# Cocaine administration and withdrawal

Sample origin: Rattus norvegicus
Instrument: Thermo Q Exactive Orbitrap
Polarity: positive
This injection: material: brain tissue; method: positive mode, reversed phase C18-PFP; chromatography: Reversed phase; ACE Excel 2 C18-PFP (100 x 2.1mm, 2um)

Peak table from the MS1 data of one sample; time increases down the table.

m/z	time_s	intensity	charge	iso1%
647.8	38	5.8e4	-	-
619.7	38	5.6e4	1	61
367.9	38	5.4e4	-	-
610.0	38	5.3e4	-	-
451.8	38	5.2e4	-	-
731.8	38	5.2e4	-	-
764.5	38	5.1e4	1	67
840.1	38	5.1e4	-	-
612.8	38	5.0e4	-	-
815.6	38	5.0e4	1	76
950.3	38	4.9e4	1	71
703.9	38	4.5e4	-	-
892.6	38	4.5e4	-	-
200.2	38	4.5e4	-	-
874.6	38	4.4e4	-	-
673.0	38	4.4e4	-	-
605.7	38	4.2e4	-	-
613.8	38	4.2e4	-	-
891.5	38	4.1e4	-	-
592.2	38	4.0e4	-	-
801.3	38	4.0e4	-	-
999.6	38	4.0e4	-	-
829.8	38	3.9e4	1	77
691.7	38	3.8e4	-	-
939.7	38	3.8e4	-	-
673.8	38	3.7e4	-	-
621.9	38	3.7e4	-	-
704.8	38	3.7e4	-	-
635.8	38	3.7e4	-	-
683.5	38	3.6e4	-	-
719.7	38	3.6e4	-	-
682.2	38	3.5e4	-	-
724.6	38	3.4e4	-	-
938.7	38	3.4e4	-	-
575.0	38	3.2e4	-	-
667.9	38	3.2e4	-	-
842.3	38	3.2e4	-	-
855.7	38	3.1e4	-	-
643.1	38	3.0e4	-	-
739.6	38	3.0e4	-	-
